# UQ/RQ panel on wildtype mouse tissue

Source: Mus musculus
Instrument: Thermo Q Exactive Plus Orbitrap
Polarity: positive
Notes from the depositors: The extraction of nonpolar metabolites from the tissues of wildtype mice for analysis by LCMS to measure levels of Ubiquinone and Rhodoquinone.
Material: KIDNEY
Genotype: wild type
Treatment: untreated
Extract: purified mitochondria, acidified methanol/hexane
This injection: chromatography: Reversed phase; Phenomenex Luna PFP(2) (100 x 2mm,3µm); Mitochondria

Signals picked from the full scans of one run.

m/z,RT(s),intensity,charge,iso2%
790.779,582,9.4e4,-,-
628.511,583,3.9e4,-,-
611.205,583,3.8e4,-,-
805.575,583,1.4e5,-,-
905.441,583,9.9e4,-,-
760.511,583,7.7e4,-,-
673.866,583,3.5e4,-,-
907.439,583,9.0e4,-,-
856.442,583,8.5e4,-,-
913.738,583,4.9e4,-,-
865.962,583,1.3e5,-,-
846.953,583,9.8e4,-,-
908.468,583,8.7e4,-,-
878.957,583,8.1e4,-,-
759.978,583,6.0e4,-,-
631.507,583,5.7e4,-,-
624.604,583,4.2e4,-,-
980.388,583,1.2e5,-,-
896.917,583,1.1e5,-,-
799.989,583,1.0e5,-,-
716.539,583,7.0e4,-,-
661.866,583,5.1e4,-,-
874.722,583,1.7e5,-,-
853.954,583,1.6e5,-,-
906.440,583,1.0e5,-,-
887.923,583,8.4e4,-,-
908.918,583,7.8e4,-,-
711.513,583,6.6e4,-,-
996.386,583,1.5e5,1,-
956.385,583,1.4e5,1,-
804.983,583,1.2e5,-,-
606.368,583,1.2e5,-,-
604.356,583,1.1e5,2,-
915.447,583,1.1e5,-,-
969.377,583,9.8e4,-,-
858.736,583,7.8e4,-,-
851.952,583,6.4e4,-,-
761.515,583,6.2e4,-,-
839.617,583,5.5e4,-,-
954.382,583,1.6e5,-,-
947.347,583,1.5e5,-,-
854.445,583,1.4e5,1,-
878.463,583,1.3e5,-,-
820.955,583,1.3e5,-,-
881.444,583,1.2e5,-,-
817.975,583,1.2e5,-,-
791.011,583,1.2e5,-,-
981.387,583,1.1e5,-,-
614.361,583,1.0e5,-,-
979.386,583,9.9e4,-,-
953.386,583,9.6e4,-,-
764.990,583,7.9e4,-,-
605.548,583,6.9e4,-,-
752.000,583,5.0e4,-,-
702.556,583,1.7e5,-,-
889.427,583,1.6e5,-,-
945.347,583,1.5e5,-,-
888.426,583,1.3e5,-,-
896.414,583,1.3e5,1,-
818.465,583,1.3e5,-,-
779.455,583,1.1e5,-,-
836.957,583,1.1e5,-,-
848.959,583,9.0e4,-,-
628.523,583,7.1e4,-,-
662.369,583,5.1e4,-,-
616.369,583,3.4e4,-,-
804.972,584,1.4e5,-,-
841.955,584,1.4e5,-,-
756.548,584,1.2e5,-,-
875.451,584,1.1e5,-,-
697.896,584,1.1e5,2,-
854.963,584,1.1e5,2,-
767.992,584,1.0e5,-,-
830.954,584,8.9e4,-,-
995.389,584,8.5e4,-,-
613.863,584,7.0e4,-,-
684.891,584,6.4e4,-,-
894.460,584,1.6e5,1,-
837.959,584,1.3e5,2,-
841.946,584,1.2e5,-,-
729.559,584,1.2e5,-,-
730.569,584,1.1e5,1,-
874.452,584,1.1e5,-,-
824.958,584,1.0e5,-,-
909.920,584,1.0e5,-,-
872.448,584,1.0e5,-,-
811.977,584,1.0e5,-,-
914.439,584,9.7e4,-,-
861.961,584,9.6e4,-,-
901.922,584,9.6e4,-,-
803.995,584,9.3e4,-,-
849.967,584,8.9e4,-,-
842.972,584,8.8e4,-,-
715.510,584,8.6e4,-,-
736.526,584,6.9e4,-,-
742.670,584,6.4e4,-,-
612.861,584,4.1e4,-,-
871.469,584,1.6e5,-,-
766.828,584,1.6e5,-,-
840.954,584,1.5e5,-,-
839.446,584,1.4e5,2,-
818.588,584,1.4e5,-,-
827.959,584,1.3e5,-,-
879.463,584,1.3e5,-,-
955.384,584,1.2e5,-,-
605.359,584,1.1e5,-,-
950.754,584,1.0e5,-,-
766.768,584,8.6e4,-,-
668.622,584,3.9e4,-,-
890.438,584,1.5e5,1,93
779.985,584,1.4e5,-,-
910.485,584,1.4e5,-,-
776.002,584,1.4e5,-,-
866.963,584,1.4e5,1,-
877.461,584,1.3e5,-,-
789.007,584,1.3e5,-,-
832.945,584,1.1e5,-,-
908.470,584,1.1e5,-,-
833.952,584,1.0e5,-,-
829.958,584,9.5e4,-,-
720.558,584,9.3e4,-,-
843.960,584,8.8e4,-,-
740.874,584,8.1e4,-,-
603.854,584,7.0e4,-,-
869.959,584,7.0e4,-,-
754.401,584,6.7e4,-,-
607.358,584,6.4e4,-,-
614.865,584,6.4e4,-,-
812.946,584,1.3e5,-,-
832.932,584,1.3e5,-,-
856.454,584,1.1e5,-,-
873.453,584,9.9e4,-,-
901.460,584,9.6e4,-,-
755.564,584,9.4e4,-,-
916.460,584,9.0e4,-,-
864.966,584,8.2e4,-,-
716.539,584,8.0e4,-,-
855.966,584,7.4e4,-,-
791.994,584,7.3e4,-,-
698.513,584,6.4e4,-,-
759.997,584,1.3e5,2,-
899.463,584,1.2e5,-,-
613.350,584,9.8e4,-,-
605.863,584,9.8e4,1,-
858.960,584,9.7e4,-,-
740.170,584,8.1e4,-,-
981.399,584,7.0e4,-,-
766.249,584,1.7e5,-,-
840.943,584,1.5e5,-,-
766.307,584,1.4e5,-,-
764.000,584,1.4e5,-,-
882.439,584,1.3e5,-,-
875.466,584,1.2e5,-,-
874.469,584,1.2e5,-,-
876.469,584,1.2e5,-,-
845.956,584,1.1e5,-,-
828.958,584,1.1e5,-,-
850.959,584,7.2e4,-,-
856.966,584,9.9e4,-,-
844.957,584,8.8e4,-,-
831.958,584,8.8e4,-,-
851.965,584,8.0e4,-,-
699.405,584,7.0e4,-,-
852.962,584,7.2e4,-,-
619.187,584,4.6e4,-,-
829.562,585,1.2e5,-,-
894.469,585,9.3e4,-,-
901.473,585,7.8e4,-,-
628.533,585,7.2e4,-,-
664.470,585,4.0e4,-,-
782.991,585,1.3e5,-,-
890.448,585,1.1e5,-,-
830.582,585,9.3e4,-,-
946.367,585,9.0e4,-,-
769.991,585,8.9e4,-,-
754.565,585,1.6e5,-,-
886.450,585,1.6e5,-,-
835.597,585,7.6e4,-,-
602.515,585,4.0e4,-,-
636.385,585,4.8e4,-,-
851.476,585,8.3e4,-,-
831.700,585,7.1e4,-,-
928.765,585,6.0e4,-,-
760.585,585,1.1e5,-,-
839.620,585,8.3e4,-,-
807.994,585,7.9e4,-,-
858.738,585,7.5e4,-,-
813.684,585,6.3e4,-,-
803.008,585,6.8e4,-,-
974.758,585,4.9e4,-,-
648.387,585,4.8e4,-,-
748.248,585,1.0e5,-,-
882.452,585,8.0e4,-,-
877.465,585,5.8e4,-,-
834.429,586,1.0e5,-,-
822.593,586,7.9e4,-,-
950.755,586,6.1e4,-,-
785.511,586,1.3e5,-,-
731.583,586,3.9e4,-,-
829.576,586,1.4e5,-,-
610.334,586,3.9e4,-,-
892.454,586,1.4e5,-,-
821.591,586,9.5e4,-,-
890.464,586,8.4e4,-,-
785.578,586,1.4e5,-,-
902.744,586,1.1e5,-,-
735.427,586,1.0e5,-,-
753.544,586,1.0e5,-,-
748.311,586,9.9e4,-,-
875.728,586,7.1e4,-,-
703.702,586,4.3e4,-,-
805.597,586,1.3e5,-,-
826.463,586,8.8e4,-,-
863.447,586,8.7e4,-,-
819.603,586,7.2e4,-,-
767.254,586,6.4e4,-,-
915.460,586,6.0e4,-,-
926.485,586,5.9e4,-,-
624.352,586,3.7e4,-,-
871.466,586,6.6e4,-,-
760.002,586,6.3e4,-,-
795.585,586,7.7e4,-,-
774.428,586,9.4e4,1,-
886.730,586,4.6e4,-,-
760.586,587,1.3e5,-,-
890.441,587,1.1e5,-,-
918.480,587,6.7e4,-,-
806.258,587,9.9e4,-,-
782.965,587,3.5e4,-,-
830.567,587,1.5e5,-,-
886.466,587,6.5e4,-,-
881.433,587,5.4e4,-,-
735.567,587,4.0e4,-,-
793.992,587,8.0e4,-,-
882.485,587,6.5e4,-,-
944.483,587,5.4e4,-,-
794.006,587,6.8e4,-,-
636.387,587,6.0e4,-,-
839.614,587,5.4e4,-,-
795.453,587,4.7e4,-,-
785.520,587,1.5e5,-,-
906.495,587,8.3e4,1,-
910.519,587,6.4e4,-,-
806.000,587,4.8e4,-,-
664.473,587,3.8e4,-,-
842.429,587,1.1e5,-,-
711.510,587,4.2e4,-,-
870.451,588,9.9e4,-,-
875.467,588,8.9e4,-,-
798.565,588,7.9e4,-,-
889.579,588,5.7e4,-,-
871.464,588,4.9e4,-,-
818.461,588,4.4e4,-,-
817.736,588,3.5e4,-,-
802.459,588,7.7e4,-,-
830.579,588,1.6e5,-,-
889.435,588,4.8e4,-,-
940.457,588,7.3e4,-,-
941.476,588,9.3e4,-,-
929.592,588,5.1e4,-,-
797.554,589,1.2e5,-,-
731.582,589,3.9e4,-,-
862.436,589,1.4e5,-,-
803.459,589,6.9e4,-,-
878.426,589,5.8e4,-,-
636.394,589,4.0e4,-,-
860.408,589,1.5e5,-,-
870.442,589,8.0e4,-,-
897.475,589,7.7e4,-,-
886.441,589,6.1e4,-,-
916.461,589,4.7e4,-,-
906.468,589,8.8e4,-,-
748.807,589,6.5e4,-,-
938.447,589,5.8e4,-,-
730.562,589,5.7e4,-,-
802.006,589,4.4e4,-,-
795.445,589,3.7e4,-,-
816.696,589,1.0e5,-,-
794.453,589,5.9e4,-,-
947.496,589,4.0e4,-,-
822.443,589,1.1e5,-,-
835.436,589,1.1e5,-,-
885.536,589,1.0e5,-,-
941.487,589,1.2e5,-,-
898.464,589,1.1e5,-,-
859.572,589,6.1e4,-,-
853.412,589,3.8e4,-,-
966.483,589,3.6e4,-,-
855.402,590,9.3e4,-,-
921.477,590,5.4e4,-,-
962.465,590,4.2e4,-,-
913.447,590,4.8e4,-,-
740.875,590,4.0e4,-,-
961.483,590,6.7e4,-,-
915.458,590,5.5e4,-,-
854.406,590,1.5e5,-,-
907.475,590,6.3e4,-,-
933.424,590,5.3e4,-,-
965.476,590,5.0e4,-,-
805.581,590,1.5e5,-,-
798.556,590,8.2e4,-,-
859.562,590,7.4e4,-,-
932.447,590,6.3e4,-,-
986.436,590,5.1e4,-,-
880.423,590,1.4e5,-,-
860.424,590,9.9e4,-,-
907.454,590,6.8e4,-,-
819.615,590,6.8e4,-,-
863.421,590,6.5e4,-,-
886.414,590,5.0e4,-,-
967.396,590,4.8e4,-,-
802.457,590,7.6e4,-,-
961.471,590,6.2e4,-,-
992.403,590,5.0e4,-,-
818.459,590,4.2e4,-,-
767.994,590,3.5e4,-,-
986.453,590,6.8e4,-,-
852.412,590,6.0e4,-,-
984.449,590,5.7e4,-,-
803.471,590,5.5e4,-,-
921.477,590,5.0e4,-,-
903.431,590,3.8e4,-,-
868.449,591,1.3e5,-,-
939.462,591,8.5e4,-,-
989.398,591,6.5e4,-,-
963.471,591,5.5e4,-,-
962.456,591,5.1e4,-,-
935.434,591,4.7e4,-,-
794.003,591,4.2e4,-,-
931.429,591,9.4e4,-,-
886.427,591,5.1e4,-,-
834.413,591,4.4e4,-,-
987.439,591,4.3e4,-,-
844.435,591,7.4e4,-,-
989.411,591,6.4e4,1,-
799.533,591,5.2e4,-,-
937.452,591,1.4e5,-,-
842.424,591,8.6e4,-,-
910.539,591,5.8e4,-,-
988.453,591,5.2e4,-,-
984.438,591,6.2e4,-,-
965.471,591,7.0e4,-,-
863.436,591,5.1e4,-,-
834.589,591,1.6e5,-,-
944.499,591,6.3e4,-,-
851.476,591,5.3e4,-,-
907.471,592,6.4e4,-,-
730.568,592,4.2e4,-,-
862.427,592,1.1e5,-,-
897.466,592,1.1e5,-,-
819.600,592,7.1e4,-,-
886.563,592,5.5e4,-,-
878.407,592,8.1e4,-,-
870.450,592,7.1e4,-,-
913.430,592,7.0e4,-,-
822.607,592,5.7e4,1,-
879.425,592,4.8e4,-,-
903.570,592,4.7e4,-,-
861.423,592,9.2e4,-,-
852.410,592,5.2e4,-,-
821.452,592,6.8e4,-,-
886.423,592,6.1e4,-,-
934.558,592,3.8e4,-,-
896.461,592,1.4e5,-,-
872.455,592,1.0e5,1,-
938.462,592,9.0e4,-,-
923.491,592,3.8e4,-,-
942.487,592,8.7e4,-,-
842.434,592,7.2e4,-,-
913.446,592,4.8e4,-,-
945.484,592,4.5e4,-,-
798.007,592,4.3e4,-,-
894.462,592,4.2e4,-,-
861.442,592,8.5e4,-,-
843.430,592,6.4e4,-,-
748.808,592,4.9e4,-,-
878.568,592,4.6e4,-,-
767.254,592,4.4e4,-,-
726.544,593,1.1e5,-,-
965.501,593,8.7e4,-,-
825.469,593,5.0e4,-,-
964.485,593,4.3e4,-,-
825.474,593,4.5e4,-,-
802.434,593,1.2e5,1,-
941.488,593,1.5e5,-,-
932.441,593,5.1e4,-,-
978.437,593,4.9e4,-,-
730.565,593,4.7e4,-,-
882.495,593,1.3e5,-,-
690.505,593,1.3e5,-,-
943.501,593,9.3e4,-,-
925.508,593,5.5e4,-,-
986.444,593,5.1e4,-,-
993.395,593,4.9e4,-,-
907.621,593,3.9e4,-,-
913.426,593,6.8e4,-,-
934.545,593,5.6e4,-,-
859.416,593,4.6e4,-,-
991.390,593,7.9e4,-,-
891.459,593,7.0e4,-,-
